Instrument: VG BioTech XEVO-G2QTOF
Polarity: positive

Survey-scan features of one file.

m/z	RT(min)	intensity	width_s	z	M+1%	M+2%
259.128	2.19	8.9e2	3	1	24	-
443.158	2.19	4.0e2	1	-	-	-
633.232	2.20	6.0e2	2	-	-	-
414.193	2.20	6.2e2	2	-	-	-
634.225	2.20	5.6e2	1	-	-	-
602.209	2.20	4.3e2	1	-	-	-
426.167	2.20	4.2e2	1	-	-	-
249.623	2.20	4.2e2	1	-	-	-
139.036	2.20	4.0e2	1	-	-	-
177.056	2.21	3.9e2	2	-	-	-
265.119	2.21	6.6e2	2	-	-	-
158.005	2.21	3.9e2	0	-	-	-
497.237	2.21	5.8e2	2	-	-	-
153.594	2.21	4.6e2	3	-	-	-
292.098	2.22	4.0e2	2	-	-	-
125.064	2.22	1.1e3	4	-	-	-
297.146	2.22	8.2e2	5	1	19	-
371.146	2.22	4.7e2	2	-	-	-
427.212	2.22	4.3e2	1	-	-	-
394.047	2.22	4.2e2	2	-	-	-
265.114	2.22	4.1e2	2	-	-	-
297.142	2.22	9.0e2	2	-	-	-
406.193	2.23	4.4e2	1	-	-	-
178.049	2.23	6.4e2	1	-	-	-
280.140	2.23	4.2e2	1	-	-	-
235.119	2.23	7.2e2	1	-	-	-
427.203	2.23	6.2e2	1	-	-	-
491.256	2.23	4.0e2	1	-	-	-
308.200	2.24	5.0e2	1	-	-	-
192.066	2.24	4.0e2	1	-	-	-
264.129	2.24	7.6e2	1	-	-	-
308.194	2.24	6.0e2	1	-	-	-
371.140	2.24	3.9e2	2	-	-	-
491.250	2.24	3.8e2	2	-	-	-
265.131	2.24	5.5e2	1	-	-	-
603.213	2.24	4.3e2	1	-	-	-
249.622	2.24	3.9e2	1	-	-	-
247.105	2.24	5.7e2	1	-	-	-
280.136	2.25	4.2e2	1	-	-	-
264.125	2.25	8.6e2	1	-	-	-
265.117	2.25	3.8e2	2	-	-	-
192.080	2.25	3.8e2	2	-	-	-
635.228	2.25	4.7e2	1	-	-	-
115.085	2.25	4.2e2	3	-	-	-
426.161	2.25	4.3e2	1	-	-	-
603.222	2.25	5.1e2	0	-	-	-
424.153	2.26	4.4e2	1	-	-	-
425.665	2.26	6.2e2	1	-	-	-
301.606	2.26	7.1e2	2	-	-	-
635.235	2.26	6.9e2	1	-	-	-
385.174	2.27	1.0e3	2	-	-	-
250.630	2.27	6.5e2	1	-	-	-
426.167	2.27	6.2e2	3	-	-	-
211.599	2.27	7.8e2	3	2	44	-
209.092	2.27	7.4e2	2	-	-	-
634.238	2.27	5.8e2	0	-	-	-
425.660	2.27	5.2e2	2	-	-	-
424.146	2.27	4.4e2	1	-	-	-
279.131	2.27	1.0e3	2	-	-	-
458.201	2.27	4.3e2	2	-	-	-
247.107	2.27	7.3e2	4	-	-	-
149.059	2.28	6.3e2	1	-	-	-
241.617	2.28	5.1e2	3	-	-	-
617.204	2.28	5.0e2	1	-	-	-
633.242	2.28	4.6e2	1	-	-	-
121.064	2.28	6.3e2	6	-	-	-
329.171	2.28	4.6e2	2	-	-	-
171.029	2.28	4.3e2	1	-	-	-
232.096	2.28	4.9e2	3	-	-	-
264.128	2.28	9.8e2	3	2	36	-
634.241	2.29	6.3e2	1	-	-	-
301.604	2.29	5.8e2	0	-	-	-
250.633	2.29	6.6e2	1	-	-	-
385.181	2.29	7.4e2	1	-	-	-
422.195	2.29	7.2e2	1	-	-	-
209.090	2.29	6.0e2	1	-	-	-
149.062	2.29	5.5e2	1	-	-	-
285.127	2.29	9.8e2	3	-	-	-
131.048	2.29	8.6e2	2	1	17	-
301.612	2.29	5.1e2	1	-	-	-
357.228	2.29	3.8e2	1	-	-	-
285.123	2.30	5.9e2	1	-	-	-
280.141	2.30	5.9e2	2	-	-	-
130.966	2.30	5.8e2	14	-	-	-
149.060	2.30	5.4e2	1	-	-	-
301.605	2.30	6.7e2	1	-	-	-
265.137	2.30	4.1e2	1	-	-	-
634.230	2.31	6.5e2	1	-	-	-
292.097	2.31	5.8e2	3	-	-	-
425.665	2.31	5.4e2	4	1	34	-
137.059	2.31	3.9e2	2	-	-	-
604.222	2.31	5.4e2	1	-	-	-
605.229	2.31	5.6e2	1	-	-	-
190.143	2.31	8.8e2	1	-	-	-
131.049	2.31	4.9e2	1	-	-	-
128.950	2.31	4.4e2	2	-	-	-
250.630	2.31	3.9e2	1	-	-	-
197.079	2.31	7.3e2	3	-	-	-
265.132	2.31	6.8e2	1	-	-	-
302.110	2.31	3.9e2	2	-	-	-
